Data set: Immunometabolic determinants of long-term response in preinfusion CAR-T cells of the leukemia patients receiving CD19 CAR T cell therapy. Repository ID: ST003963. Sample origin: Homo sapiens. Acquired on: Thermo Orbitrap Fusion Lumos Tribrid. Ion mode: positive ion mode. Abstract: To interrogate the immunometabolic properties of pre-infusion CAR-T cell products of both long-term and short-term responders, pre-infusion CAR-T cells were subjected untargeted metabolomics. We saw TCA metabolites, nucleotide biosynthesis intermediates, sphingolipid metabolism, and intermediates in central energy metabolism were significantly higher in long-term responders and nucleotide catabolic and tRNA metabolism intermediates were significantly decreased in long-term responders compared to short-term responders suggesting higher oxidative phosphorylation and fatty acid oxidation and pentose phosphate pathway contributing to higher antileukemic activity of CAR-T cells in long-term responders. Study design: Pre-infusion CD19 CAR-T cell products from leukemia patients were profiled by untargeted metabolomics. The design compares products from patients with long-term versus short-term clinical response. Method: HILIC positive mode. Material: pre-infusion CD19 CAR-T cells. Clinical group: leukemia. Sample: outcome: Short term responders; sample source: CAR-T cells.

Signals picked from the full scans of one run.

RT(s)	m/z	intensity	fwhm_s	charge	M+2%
32	101.0709	7.7e5	3	-	-
32	140.0818	6.7e5	3	-	-
32	122.0714	5.8e5	3	-	-
32	163.0978	5.7e5	5	-	-
32	136.0869	3.7e5	5	-	-
32	149.0823	3.1e5	5	-	-
32	161.0821	2.4e5	6	-	-
32	138.1025	2.3e5	7	-	-
32	76.0392	2.2e5	4	-	-
32	179.0928	2.1e5	8	-	-
32	178.1088	1.6e5	5	-	-
32	119.0815	1.4e5	3	-	-
32	148.0869	1.4e5	5	-	-
32	175.0978	1.4e5	5	-	-
32	166.0975	1.4e5	20	-	-
32	122.0987	1.3e5	5	-	-
32	165.0770	1.2e5	4	-	-
32	125.0821	1.2e5	3	-	-
32	200.0928	1.2e5	4	-	-
32	216.1238	1.1e5	6	-	-
32	192.1244	1.1e5	8	-	-
32	346.2224	1.0e5	18	-	-
32	300.1807	1.0e5	15	-	-
32	152.0819	9.6e4	9	-	-
32	352.1421	9.5e4	38	-	-
32	167.0927	9.3e4	8	-	-
32	185.9971	9.2e4	33	-	-
33	112.0869	3.9e5	3	-	-
33	151.0975	3.3e5	5	-	-
33	126.1025	3.2e5	3	-	-
33	165.1134	2.4e5	7	-	-
33	137.0821	2.4e5	5	-	-
33	153.1135	1.8e5	11	-	-
33	184.1333	9.0e4	5	-	-
34	249.1486	9.2e4	25	-	-
34	288.2534	9.1e5	47	-	-
34	396.3472	2.6e5	45	-	-
34	276.1958	2.6e5	46	-	-
34	344.2279	1.6e5	4	-	-
34	340.2846	1.4e5	32	-	-
34	181.0860	1.3e5	19	-	-
34	278.1750	1.1e5	44	-	-
34	241.1435	1.1e5	21	-	-
34	366.3001	1.0e5	26	-	-
34	332.1705	9.8e4	49	-	-
34	350.3053	9.6e4	11	-	-
34	213.1122	9.4e4	21	-	-
34	359.1250	9.3e4	7	-	-
34	235.1329	9.2e4	19	-	-
34	281.1747	9.2e4	18	-	-
34	127.0750	9.1e4	11	-	-
35	114.0913	1.0e6	3	-	-
35	151.9752	1.5e5	45	-	-
35	170.1539	9.3e4	9	-	-
35	75.0997	9.7e5	7	-	-
37	134.0964	1.2e5	50	-	-
37	114.0913	9.2e5	5	-	-
37	199.0012	5.3e5	63	-	-
37	228.0198	3.3e5	47	-	-
37	180.9817	1.4e5	27	-	-
37	341.1957	1.2e5	44	-	-
37	290.1055	9.7e4	40	-	-
38	113.1072	9.2e5	4	-	-
38	335.0107	4.5e5	3	-	-
38	141.9833	3.3e5	45	-	-
38	234.1490	1.2e5	48	-	-
39	346.1317	2.8e5	26	-	-
39	169.0018	1.7e5	45	-	-
39	400.3058	1.1e5	13	-	-
39	338.1454	9.5e4	18	-	-
39	168.1131	9.2e4	12	-	-
39	113.1072	8.6e5	4	-	-
39	112.0869	5.1e5	3	-	-
39	126.1025	3.9e5	3	-	-
40	169.9859	1.3e5	28	-	-
40	154.0863	1.6e5	48	-	-
40	388.2331	9.5e4	12	-	-
41	208.0208	1.5e5	15	-	-
42	114.0913	8.8e5	6	-	-
42	226.1076	1.7e5	27	-	-
42	242.1752	1.2e5	24	-	-
43	113.1072	8.9e5	8	-	-
43	438.9895	9.5e4	31	-	-
43	184.1697	9.5e4	18	-	-
44	110.0712	9.6e5	5	-	-
44	122.0713	6.0e5	4	-	-
44	112.0869	5.4e5	5	-	-
44	151.0975	4.3e5	5	-	-
44	126.1025	4.1e5	6	-	-
44	149.0822	3.7e5	5	-	-
44	136.0869	3.6e5	4	-	-
44	165.1133	3.3e5	4	-	-
44	364.1423	3.3e5	28	-	-
44	101.0345	3.2e5	6	-	-
44	153.1134	3.2e5	4	-	-
44	190.1088	2.9e5	4	-	-
44	86.0838	2.6e5	4	-	-
44	204.1242	2.1e5	6	-	-
44	200.9967	2.1e5	62	-	-
44	161.0821	2.0e5	9	-	-
44	397.9630	1.9e5	45	-	-
44	177.1133	1.7e5	2	-	-
44	186.9932	1.7e5	45	-	-
44	150.1027	1.6e5	4	-	-
44	134.0712	1.3e5	9	-	-
44	82.0651	1.2e5	6	-	-
44	177.1275	1.1e5	42	-	-
44	152.0819	1.0e5	9	-	-
44	135.0665	1.0e5	4	-	-
44	266.1056	1.0e5	17	-	-
44	202.0886	1.0e5	11	-	-
44	125.0821	1.0e5	15	-	-
44	253.1798	9.5e4	22	-	-
44	228.1233	9.3e4	17	-	-
44	126.0549	9.1e4	10	-	-
44	120.0556	9.1e4	4	-	-
44	140.0818	6.9e5	6	-	-
44	163.0978	4.9e5	6	-	-
44	138.1025	2.7e5	4	-	-
44	245.1943	1.0e5	13	-	-
44	154.0975	1.0e5	8	-	-
44	142.0976	9.2e4	3	-	-
44	216.1593	9.0e4	17	-	-
45	158.0924	9.9e4	6	-	-
45	156.0768	9.4e4	6	-	-
45	155.9741	9.1e4	25	-	-
46	75.0997	1.0e6	2	-	-
46	337.1427	6.0e5	45	-	-
46	215.1472	9.1e4	5	-	-
46	179.0928	1.6e5	4	-	-
46	119.0815	1.6e5	7	-	-
46	99.0746	1.4e5	8	-	-
46	196.9949	1.1e5	40	-	-
47	76.0392	2.4e5	9	-	-
47	251.1853	1.5e5	52	-	-
47	139.0947	1.1e5	35	-	-
47	262.1915	9.8e4	16	-	-
47	186.1489	9.4e4	20	-	-
47	492.3235	6.1e5	3	1	-
47	419.2348	3.8e5	2	-	-
47	363.1721	2.6e5	2	-	-
47	392.2458	1.1e5	5	-	-
48	694.3994	5.3e5	4	1	-
48	679.3633	3.4e5	3	-	-
48	126.1364	1.0e5	18	-	-
48	122.1015	9.4e4	7	-	-
49	616.4785	7.6e5	4	1	-
49	610.1842	6.2e5	7	1	40
49	630.4940	4.2e5	4	1	-
49	565.2477	2.2e5	4	-	-
49	776.2320	1.3e5	4	1	-
49	702.2135	2.5e5	4	1	68
50	371.1013	9.5e5	4	1	16
50	695.3583	7.1e5	3	1	-
50	70.8126	7.0e5	3	-	-
50	72.7032	5.2e5	3	-	-
50	790.5307	4.7e5	4	1	-
50	670.4677	4.3e5	5	1	-
50	70.9228	4.0e5	4	-	-
50	628.1952	3.8e5	3	1	46
50	72.7045	2.8e5	4	-	-
50	653.4416	2.6e5	8	1	-
50	70.9241	2.3e5	2	-	-
50	248.0589	2.1e5	4	-	-
50	560.2437	1.9e5	3	-	-
50	445.1203	1.8e5	4	-	-
50	425.3782	1.8e5	3	-	-
50	72.8147	1.4e5	3	-	-
50	398.2042	1.3e5	3	-	-
50	736.3740	1.1e5	2	-	-
50	159.3253	1.1e5	3	-	-
50	681.4761	1.1e5	3	-	-
50	112.0868	4.5e5	3	-	-
50	420.3323	4.3e5	3	1	-
50	126.1025	3.2e5	4	-	-
50	171.1379	2.0e5	6	-	-
50	756.3943	1.9e5	2	-	-
50	411.1806	1.2e5	2	-	-
50	299.0619	1.0e5	4	-	-
50	503.1081	9.8e4	3	-	-
50	207.1591	9.6e4	46	-	-
50	539.2564	9.3e4	2	-	-
51	590.4263	8.4e5	3	1	-
51	391.2035	7.3e5	3	1	-
51	776.5151	6.5e5	3	1	-
51	355.0701	5.1e5	4	-	-
51	589.3273	3.6e5	3	1	-
51	263.1279	3.5e5	4	-	-
51	700.3734	3.4e5	4	1	-
51	340.3576	2.7e5	4	-	-
51	223.0637	2.4e5	5	-	-
51	554.1758	2.3e5	3	-	-
51	573.3996	2.3e5	4	-	-
51	604.3634	2.2e5	3	-	-
51	460.4152	1.7e5	4	-	-
51	555.1763	1.6e5	2	-	-
51	297.0825	1.2e5	4	-	-
51	455.3283	1.1e5	3	-	-
51	663.4536	8.7e5	8	1	17
51	559.3840	7.3e5	3	1	-
